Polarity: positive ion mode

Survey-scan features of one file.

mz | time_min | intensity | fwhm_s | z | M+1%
286.906 | 15.39 | 1.1e1 | 12 | - | -
531.367 | 15.39 | 6.0e0 | 9 | - | -
103.960 | 15.41 | 2.0e1 | 17 | - | -
100.959 | 15.41 | 1.7e1 | 9 | - | -
112.966 | 15.41 | 1.5e1 | 14 | - | -
336.310 | 15.41 | 1.3e1 | 13 | - | -
377.320 | 15.41 | 1.0e1 | 19 | - | -
328.282 | 15.41 | 1.0e1 | 9 | - | -
185.989 | 15.41 | 7.1e0 | 11 | - | -
114.091 | 15.41 | 5.2e0 | 10 | - | -
496.416 | 15.42 | 2.4e1 | 6 | - | -
183.962 | 15.42 | 2.3e1 | 6 | - | -
528.412 | 15.42 | 1.5e1 | 8 | - | -
153.126 | 15.42 | 1.4e1 | 26 | - | -
527.431 | 15.42 | 1.3e1 | 11 | - | -
114.957 | 15.42 | 1.1e1 | 14 | - | -
466.409 | 15.42 | 8.1e0 | 10 | - | -
139.985 | 15.44 | 3.9e1 | 9 | - | -
536.163 | 15.44 | 2.4e1 | 5 | - | -
402.827 | 15.44 | 9.0e0 | 15 | - | -
452.392 | 15.46 | 2.3e1 | 9 | - | -
352.304 | 15.46 | 1.5e1 | 12 | - | -
746.545 | 15.46 | 1.4e1 | 16 | - | -
443.331 | 15.46 | 1.0e1 | 8 | - | -
678.238 | 15.46 | 8.1e0 | 8 | - | -
792.218 | 15.46 | 6.1e0 | 8 | - | -
482.399 | 15.47 | 2.8e1 | 9 | - | -
186.975 | 15.47 | 2.4e1 | 16 | - | -
119.957 | 15.47 | 1.2e1 | 7 | - | -
422.376 | 15.47 | 1.1e1 | 9 | - | -
109.513 | 15.47 | 5.6e0 | 4 | - | -
282.281 | 15.49 | 2.7e1 | 11 | - | -
106.903 | 15.49 | 1.4e1 | 9 | - | -
658.509 | 15.51 | 3.1e1 | 20 | - | -
101.964 | 15.51 | 2.9e1 | 7 | - | -
284.911 | 15.51 | 2.3e1 | 24 | - | -
171.150 | 15.51 | 1.6e1 | 14 | - | -
105.957 | 15.51 | 1.2e1 | 4 | - | -
484.389 | 15.54 | 2.2e1 | 12 | - | -
556.435 | 15.54 | 1.0e1 | 9 | - | -
715.189 | 15.56 | 3.0e1 | 8 | - | -
427.375 | 15.56 | 2.4e1 | 9 | - | -
137.960 | 15.56 | 1.1e1 | 6 | - | -
1004.258 | 15.56 | 8.1e0 | 10 | - | -
207.161 | 15.56 | 8.1e0 | 7 | - | -
660.517 | 15.56 | 7.3e0 | 9 | - | -
523.834 | 15.56 | 6.1e0 | 5 | - | -
184.986 | 15.58 | 3.9e1 | 22 | - | -
424.369 | 15.59 | 1.5e1 | 6 | - | -
498.401 | 15.59 | 1.1e1 | 8 | - | -
684.206 | 15.59 | 9.1e0 | 28 | - | -
116.971 | 15.59 | 5.9e0 | 7 | - | -
927.242 | 15.61 | 2.9e1 | 52 | - | -
396.325 | 15.61 | 1.3e1 | 12 | - | -
142.990 | 15.61 | 1.0e1 | 30 | - | -
614.478 | 15.63 | 3.9e1 | 50 | - | -
135.973 | 15.63 | 1.5e1 | 6 | - | -
663.480 | 15.63 | 7.5e0 | 7 | - | -
141.957 | 15.66 | 2.6e1 | 12 | - | -
111.519 | 15.66 | 2.5e1 | 9 | - | -
340.349 | 15.66 | 1.7e1 | 12 | - | -
236.170 | 15.66 | 1.3e1 | 14 | - | -
241.883 | 15.66 | 1.1e1 | 11 | - | -
658.506 | 15.68 | 2.6e1 | 13 | - | -
102.071 | 15.68 | 1.4e1 | 7 | - | -
136.019 | 15.68 | 1.4e1 | 24 | - | -
297.077 | 15.68 | 9.1e0 | 26 | - | -
195.113 | 15.68 | 5.1e0 | 5 | - | -
527.435 | 15.70 | 1.5e1 | 19 | - | -
428.370 | 15.70 | 9.1e0 | 8 | - | -
101.967 | 15.71 | 2.3e1 | 7 | - | -
407.319 | 15.71 | 1.7e1 | 6 | - | -
482.824 | 15.71 | 1.7e1 | 28 | - | -
452.386 | 15.71 | 1.6e1 | 21 | - | -
350.243 | 15.71 | 9.9e0 | 9 | - | -
199.174 | 15.71 | 9.6e0 | 5 | - | -
279.160 | 15.71 | 9.1e0 | 9 | - | -
119.959 | 15.71 | 8.1e0 | 8 | - | -
523.853 | 15.71 | 8.1e0 | 7 | - | -
485.407 | 15.73 | 3.5e1 | 9 | - | -
715.197 | 15.73 | 2.8e1 | 17 | - | -
128.030 | 15.73 | 7.1e0 | 14 | - | -
571.456 | 15.75 | 1.7e1 | 13 | - | -
103.085 | 15.75 | 1.0e1 | 8 | - | -
286.908 | 15.75 | 1.0e1 | 10 | - | -
111.518 | 15.76 | 2.2e1 | 8 | - | -
537.158 | 15.76 | 1.6e1 | 6 | - | -
928.250 | 15.76 | 1.2e1 | 7 | - | -
102.009 | 15.78 | 8.1e0 | 16 | - | -
114.961 | 15.78 | 7.1e0 | 11 | - | -
759.228 | 15.78 | 6.1e0 | 9 | - | -
439.366 | 15.78 | 6.1e0 | 7 | - | -
526.430 | 15.80 | 3.3e1 | 17 | - | -
391.274 | 15.80 | 3.2e1 | 13 | - | -
528.406 | 15.80 | 2.0e1 | 14 | - | -
153.125 | 15.80 | 1.2e1 | 20 | - | -
394.350 | 15.80 | 9.0e0 | 11 | - | -
807.223 | 15.80 | 6.1e0 | 7 | - | -
615.475 | 15.81 | 1.3e1 | 16 | - | -
659.511 | 15.81 | 1.3e1 | 9 | - | -
424.360 | 15.81 | 1.0e1 | 15 | - | -
124.084 | 15.81 | 8.1e0 | 13 | - | -
419.310 | 15.81 | 7.1e0 | 8 | - | -
236.167 | 15.83 | 1.6e1 | 13 | - | -
172.985 | 15.83 | 1.5e1 | 30 | - | -
149.025 | 15.85 | 2.0e1 | 16 | - | -
377.326 | 15.85 | 1.1e1 | 15 | - | -
113.107 | 15.85 | 8.6e0 | 6 | - | -
100.937 | 15.85 | 4.2e0 | 8 | - | -
536.168 | 15.87 | 3.6e1 | 17 | - | -
440.356 | 15.87 | 2.1e1 | 24 | - | -
612.176 | 15.87 | 9.9e0 | 15 | - | -
427.375 | 15.88 | 2.3e1 | 6 | - | -
133.978 | 15.88 | 1.9e1 | 7 | - | -
336.307 | 15.88 | 1.1e1 | 8 | - | -
102.127 | 15.90 | 1.8e1 | 28 | - | -
484.392 | 15.92 | 3.1e1 | 9 | - | -
144.984 | 15.92 | 2.3e1 | 21 | - | -
111.522 | 15.92 | 1.0e1 | 15 | - | -
687.204 | 15.92 | 7.1e0 | 6 | - | -
519.131 | 15.92 | 6.1e0 | 9 | - | -
188.958 | 15.92 | 4.1e0 | 7 | - | -
171.150 | 15.93 | 1.8e1 | 9 | - | -
352.311 | 15.93 | 1.6e1 | 12 | - | -
171.147 | 15.95 | 2.4e1 | 34 | - | -
117.957 | 15.95 | 2.1e1 | 18 | - | -
527.431 | 15.95 | 1.2e1 | 9 | - | -
108.514 | 15.95 | 7.1e0 | 5 | - | -
928.236 | 15.95 | 7.1e0 | 9 | - | -
149.021 | 15.97 | 1.5e1 | 35 | - | -
179.062 | 15.97 | 8.1e0 | 28 | - | -
183.966 | 15.97 | 4.1e0 | 11 | - | -
106.907 | 15.98 | 2.3e1 | 30 | - | -
145.953 | 15.98 | 2.1e1 | 17 | - | -
190.957 | 15.98 | 5.1e0 | 7 | - | -
684.187 | 16.00 | 8.1e0 | 5 | - | -
449.378 | 16.00 | 4.1e0 | 6 | - | -
536.161 | 16.02 | 3.3e1 | 14 | 1 | 52
385.346 | 16.02 | 1.2e1 | 4 | - | -
136.024 | 16.02 | 1.2e1 | 19 | - | -
270.280 | 16.02 | 1.1e1 | 9 | - | -
612.188 | 16.02 | 9.1e0 | 9 | - | -
703.554 | 16.02 | 8.1e0 | 7 | - | -
102.006 | 16.02 | 3.1e0 | 8 | - | -
482.394 | 16.04 | 2.5e1 | 13 | - | -
498.398 | 16.04 | 9.8e0 | 5 | - | -
397.322 | 16.04 | 7.1e0 | 15 | - | -
747.576 | 16.04 | 4.1e0 | 10 | - | -
337.262 | 16.04 | 4.1e0 | 7 | - | -
715.207 | 16.05 | 1.6e1 | 7 | - | -
716.185 | 16.05 | 1.1e1 | 10 | - | -
626.209 | 16.05 | 7.1e0 | 8 | - | -
108.906 | 16.07 | 2.0e1 | 78 | - | -
103.088 | 16.07 | 9.7e0 | 8 | - | -
458.352 | 16.07 | 4.1e0 | 15 | - | -
102.091 | 16.09 | 4.1e1 | 54 | - | -
101.965 | 16.09 | 1.7e1 | 9 | - | -
427.377 | 16.09 | 1.5e1 | 10 | - | -
468.388 | 16.09 | 1.2e1 | 19 | - | -
512.404 | 16.09 | 8.1e0 | 8 | - | -
106.904 | 16.10 | 2.2e1 | 26 | - | -
426.390 | 16.10 | 1.0e1 | 7 | - | -
454.361 | 16.10 | 1.0e1 | 10 | - | -
369.348 | 16.10 | 3.0e0 | 10 | - | -
113.965 | 16.12 | 9.1e0 | 7 | - | -
246.877 | 16.12 | 6.4e0 | 8 | - | -
117.070 | 16.12 | 6.1e0 | 8 | - | -
496.412 | 16.12 | 5.1e0 | 12 | - | -
144.979 | 16.14 | 2.2e1 | 5 | - | -
245.882 | 16.14 | 2.1e1 | 6 | - | -
453.772 | 16.14 | 6.1e0 | 8 | - | -
610.195 | 16.15 | 1.1e1 | 10 | - | -
105.954 | 16.15 | 1.0e1 | 8 | - | -
428.381 | 16.15 | 9.3e0 | 9 | - | -
112.015 | 16.17 | 3.0e1 | 7 | - | -
379.308 | 16.17 | 9.1e0 | 15 | - | -
113.015 | 16.17 | 7.1e0 | 10 | - | -
182.963 | 16.19 | 1.9e1 | 13 | - | -
140.996 | 16.19 | 1.6e1 | 10 | - | -
537.169 | 16.19 | 1.3e1 | 7 | - | -
133.973 | 16.19 | 9.1e0 | 13 | - | -
130.158 | 16.19 | 3.0e0 | 12 | - | -
153.129 | 16.21 | 9.1e0 | 9 | - | -
100.974 | 16.21 | 7.4e0 | 9 | - | -
291.253 | 16.22 | 1.4e1 | 5 | - | -
102.130 | 16.22 | 1.2e1 | 8 | - | -
297.077 | 16.22 | 6.6e0 | 8 | - | -
205.087 | 16.22 | 5.1e0 | 11 | - | -
226.171 | 16.24 | 1.2e1 | 8 | - | -
538.159 | 16.24 | 9.4e0 | 7 | - | -
120.058 | 16.24 | 5.1e0 | 15 | - | -
237.170 | 16.24 | 5.1e0 | 7 | - | -
391.283 | 16.26 | 2.2e1 | 11 | - | -
541.421 | 16.26 | 2.0e0 | 8 | - | -
384.346 | 16.27 | 2.2e1 | 9 | - | -
182.188 | 16.27 | 5.1e0 | 10 | - | -
408.359 | 16.27 | 5.1e0 | 6 | - | -
211.172 | 16.27 | 4.1e0 | 5 | - | -
642.202 | 16.29 | 2.1e1 | 6 | - | -
149.022 | 16.29 | 1.5e1 | 22 | - | -
715.195 | 16.29 | 4.1e0 | 6 | - | -
207.157 | 16.31 | 4.1e0 | 11 | - | -
247.878 | 16.31 | 3.0e0 | 7 | - | -
440.349 | 16.32 | 1.6e1 | 15 | - | -
613.165 | 16.32 | 1.2e1 | 7 | - | -
113.107 | 16.32 | 8.1e0 | 4 | - | -
116.110 | 16.32 | 3.0e0 | 13 | - | -
171.146 | 16.34 | 1.9e1 | 20 | - | -
142.096 | 16.34 | 1.7e1 | 38 | - | -
146.978 | 16.34 | 1.7e1 | 27 | - | -
187.127 | 16.34 | 1.0e1 | 13 | - | -
114.092 | 16.36 | 5.1e0 | 8 | - | -
102.070 | 16.38 | 1.9e1 | 29 | - | -
396.327 | 16.38 | 1.3e1 | 10 | - | -
122.056 | 16.38 | 3.8e0 | 4 | - | -
684.204 | 16.38 | 3.0e0 | 8 | - | -
482.398 | 16.39 | 1.3e1 | 14 | - | -
102.126 | 16.41 | 1.9e1 | 11 | - | -
115.961 | 16.41 | 1.2e1 | 9 | - | -
279.164 | 16.41 | 7.2e0 | 5 | - | -
469.856 | 16.41 | 3.0e0 | 7 | - | -
352.313 | 16.43 | 8.1e0 | 10 | - | -
139.987 | 16.43 | 6.1e0 | 11 | - | -
286.904 | 16.43 | 3.2e0 | 8 | - | -
170.095 | 16.44 | 3.8e1 | 55 | - | -
102.040 | 16.44 | 2.0e0 | 6 | - | -
199.179 | 16.46 | 1.1e1 | 12 | - | -
103.957 | 16.49 | 2.3e1 | 41 | - | -
112.113 | 16.49 | 4.1e0 | 6 | - | -
228.199 | 16.51 | 1.7e1 | 8 | - | -
124.088 | 16.51 | 8.1e0 | 9 | - | -
283.269 | 16.51 | 4.1e0 | 9 | - | -
105.956 | 16.53 | 1.2e1 | 26 | - | -
101.712 | 16.53 | 7.1e0 | 7 | - | -
570.456 | 16.53 | 5.1e0 | 8 | - | -
144.983 | 16.55 | 3.2e1 | 30 | - | -
138.978 | 16.55 | 1.1e1 | 7 | - | -
441.360 | 16.55 | 4.1e0 | 7 | - | -
117.958 | 16.56 | 6.1e0 | 9 | - | -
114.088 | 16.56 | 5.1e0 | 13 | - | -
149.931 | 16.58 | 3.8e1 | 29 | - | -
187.127 | 16.61 | 4.1e0 | 4 | - | -
101.678 | 16.61 | 3.0e0 | 4 | - | -
142.098 | 16.63 | 1.9e1 | 23 | - | -
188.959 | 16.65 | 4.1e0 | 7 | - | -
568.466 | 16.65 | 4.1e0 | 5 | - | -
137.025 | 16.65 | 2.0e0 | 10 | - | -
122.095 | 16.66 | 4.1e0 | 13 | - | -
170.094 | 16.75 | 1.9e1 | 4 | - | -
171.146 | 16.75 | 1.4e1 | 10 | - | -
271.275 | 16.75 | 5.7e0 | 9 | - | -
147.935 | 16.78 | 2.7e1 | 12 | - | -
338.335 | 16.78 | 4.1e0 | 9 | - | -
396.329 | 16.80 | 4.6e0 | 7 | - | -
100.970 | 16.80 | 2.0e0 | 9 | - | -
526.433 | 16.82 | 5.1e0 | 6 | - | -
111.018 | 16.83 | 1.0e1 | 6 | - | -
392.294 | 16.83 | 6.1e0 | 11 | - | -
103.098 | 16.87 | 3.0e0 | 9 | - | -
610.186 | 16.90 | 3.5e1 | 11 | - | -
108.079 | 16.90 | 5.1e0 | 16 | - | -
611.184 | 16.94 | 2.7e1 | 6 | - | -
612.178 | 16.94 | 2.1e1 | 8 | - | -
124.088 | 16.94 | 6.1e0 | 27 | - | -
100.073 | 16.97 | 4.1e0 | 8 | - | -
101.964 | 17.06 | 7.1e0 | 12 | - | -
142.094 | 17.07 | 1.7e1 | 7 | - | -
108.906 | 17.07 | 1.2e1 | 18 | - | -
187.124 | 17.09 | 4.1e0 | 10 | - | -
102.090 | 17.11 | 3.5e1 | 16 | - | -
147.931 | 17.11 | 3.2e1 | 34 | - | -
143.962 | 17.11 | 1.1e1 | 6 | - | -
100.509 | 17.11 | 8.1e0 | 6 | - | -
108.075 | 17.11 | 3.0e0 | 6 | - | -
147.935 | 17.12 | 3.6e1 | 10 | - | -
144.983 | 17.14 | 3.6e1 | 39 | - | -
105.955 | 17.14 | 1.3e1 | 21 | - | -
482.402 | 17.14 | 5.1e0 | 5 | - | -
146.980 | 17.16 | 1.6e1 | 11 | - | -
234.967 | 17.17 | 1.9e1 | 10 | - | -
111.019 | 17.17 | 7.1e0 | 9 | - | -
112.017 | 17.17 | 4.1e0 | 5 | - | -
106.907 | 17.21 | 1.5e1 | 18 | - | -
335.273 | 17.21 | 4.6e0 | 10 | - | -
112.013 | 17.24 | 5.1e0 | 8 | - | -
136.023 | 17.26 | 9.1e0 | 7 | - | -
113.106 | 17.26 | 4.1e0 | 6 | - | -
120.057 | 17.28 | 6.1e0 | 11 | - | -
149.934 | 17.31 | 2.6e1 | 42 | - | -
170.096 | 17.31 | 9.1e0 | 22 | - | -
482.403 | 17.31 | 2.0e0 | 9 | - | -
108.077 | 17.33 | 6.1e0 | 4 | - | -
129.066 | 17.33 | 4.1e0 | 7 | - | -
111.015 | 17.34 | 5.1e0 | 10 | - | -
105.958 | 17.40 | 1.0e1 | 7 | - | -
384.348 | 17.40 | 3.0e0 | 9 | - | -
101.924 | 17.40 | 2.0e0 | 8 | - | -
106.907 | 17.41 | 1.5e1 | 5 | - | -
146.982 | 17.41 | 1.3e1 | 20 | - | -
101.838 | 17.41 | 3.0e0 | 7 | - | -
170.093 | 17.45 | 9.1e0 | 11 | - | -
391.285 | 17.45 | 5.1e0 | 14 | - | -
236.959 | 17.50 | 1.3e1 | 16 | - | -
158.104 | 17.50 | 3.0e0 | 7 | - | -
143.959 | 17.51 | 3.0e0 | 11 | - | -
228.194 | 17.55 | 5.1e0 | 6 | - | -
106.906 | 17.57 | 1.2e1 | 8 | - | -
103.956 | 17.58 | 1.8e1 | 7 | - | -
108.909 | 17.58 | 1.1e1 | 9 | - | -
130.158 | 17.62 | 4.1e0 | 5 | - | -
112.085 | 17.63 | 1.0e1 | 8 | - | -
684.206 | 17.65 | 2.1e1 | 11 | - | -
120.056 | 17.65 | 1.5e1 | 13 | - | -
122.056 | 17.67 | 4.8e0 | 5 | - | -
776.224 | 17.68 | 3.4e1 | 6 | - | -
685.197 | 17.70 | 1.4e1 | 10 | - | -
399.308 | 17.70 | 1.0e1 | 6 | - | -
401.289 | 17.72 | 2.2e1 | 13 | - | -
487.360 | 17.72 | 1.1e1 | 5 | - | -
199.182 | 17.72 | 4.1e0 | 7 | - | -
445.308 | 17.74 | 2.2e1 | 11 | - | -
530.832 | 17.74 | 1.4e1 | 4 | - | -
702.857 | 17.74 | 1.4e1 | 5 | - | -
326.876 | 17.74 | 1.3e1 | 6 | - | -
634.857 | 17.74 | 1.3e1 | 6 | - | -
120.059 | 17.74 | 9.1e0 | 8 | - | -
531.372 | 17.74 | 7.1e0 | 8 | - | -
105.954 | 17.74 | 3.0e0 | 9 | - | -
566.892 | 17.75 | 2.3e1 | 5 | - | -
338.335 | 17.75 | 1.7e1 | 5 | - | -
362.923 | 17.77 | 2.9e1 | 8 | - | -
108.904 | 17.77 | 1.0e1 | 14 | - | -
514.874 | 17.79 | 1.2e1 | 5 | - | -
330.797 | 17.85 | 3.9e1 | 7 | - | -
225.887 | 17.87 | 3.9e1 | 11 | - | -
158.003 | 17.87 | 3.6e1 | 5 | - | -
110.956 | 17.89 | 2.8e1 | 10 | - | -
165.982 | 17.89 | 2.3e1 | 8 | - | -
201.005 | 17.92 | 3.7e1 | 13 | - | -
217.858 | 17.92 | 2.6e1 | 9 | - | -
131.972 | 17.96 | 3.9e1 | 7 | - | -
204.966 | 17.96 | 3.3e1 | 10 | - | -
318.792 | 17.96 | 2.9e1 | 6 | - | -
127.456 | 17.96 | 2.7e1 | 8 | - | -
412.779 | 17.97 | 4.3e1 | 9 | - | -
291.880 | 17.97 | 4.2e1 | 13 | - | -
201.008 | 17.97 | 3.8e1 | 12 | - | -
171.971 | 17.97 | 3.8e1 | 9 | - | -
639.600 | 17.97 | 3.5e1 | 7 | - | -
597.631 | 17.97 | 3.4e1 | 6 | - | -
223.989 | 17.97 | 3.1e1 | 7 | - | -
474.687 | 17.99 | 2.8e1 | 10 | - | -
635.582 | 17.99 | 2.6e1 | 11 | - | -
495.686 | 17.99 | 2.3e1 | 11 | - | -
834.457 | 17.99 | 2.0e1 | 10 | - | -
119.958 | 17.99 | 2.0e1 | 15 | - | -
634.592 | 17.99 | 1.8e1 | 10 | - | -
477.681 | 18.01 | 4.1e1 | 14 | - | -
640.614 | 18.01 | 3.3e1 | 12 | - | -
185.920 | 18.01 | 3.3e1 | 12 | - | -
624.594 | 18.01 | 2.7e1 | 8 | - | -
142.996 | 18.01 | 2.0e1 | 9 | - | -
788.490 | 18.01 | 1.8e1 | 10 | - | -
254.856 | 18.01 | 1.7e1 | 7 | - | -
416.789 | 18.02 | 3.9e1 | 8 | - | -
131.975 | 18.02 | 3.2e1 | 10 | - | -
409.765 | 18.02 | 3.0e1 | 7 | - | -
413.792 | 18.02 | 2.8e1 | 11 | - | -
329.843 | 18.02 | 2.8e1 | 7 | - | -
549.663 | 18.02 | 2.5e1 | 5 | - | -
823.446 | 18.02 | 2.3e1 | 15 | - | -
524.679 | 18.02 | 2.2e1 | 11 | - | -
547.642 | 18.02 | 2.2e1 | 18 | - | -
631.602 | 18.02 | 1.9e1 | 9 | - | -
402.751 | 18.04 | 3.1e1 | 19 | - | -
274.856 | 18.04 | 3.0e1 | 10 | - | -
418.788 | 18.04 | 3.0e1 | 7 | - | -
666.573 | 18.04 | 2.0e1 | 9 | - | -
696.545 | 18.04 | 1.8e1 | 13 | - | -
796.484 | 18.04 | 1.7e1 | 11 | - | -
184.922 | 18.04 | 1.6e1 | 8 | - | -
521.670 | 18.06 | 3.9e1 | 5 | - | -
255.852 | 18.06 | 3.8e1 | 19 | - | -
636.598 | 18.06 | 3.3e1 | 11 | - | -
436.755 | 18.06 | 2.6e1 | 13 | - | -
658.572 | 18.06 | 2.2e1 | 9 | - | -
512.679 | 18.06 | 2.0e1 | 10 | - | -
783.486 | 18.06 | 1.9e1 | 7 | - | -
695.557 | 18.06 | 1.7e1 | 7 | - | -
248.865 | 18.08 | 2.7e1 | 10 | - | -
135.967 | 18.08 | 2.6e1 | 11 | - | -
737.518 | 18.08 | 2.1e1 | 8 | - | -
768.492 | 18.08 | 2.1e1 | 7 | - | -
829.455 | 18.08 | 2.0e1 | 7 | - | -
621.585 | 18.08 | 2.0e1 | 9 | - | -
656.563 | 18.08 | 1.8e1 | 10 | - | -
785.478 | 18.08 | 1.7e1 | 8 | - | -
621.600 | 18.09 | 1.7e1 | 12 | - | -
601.608 | 18.09 | 1.6e1 | 7 | - | -
443.760 | 18.11 | 4.2e1 | 6 | - | -
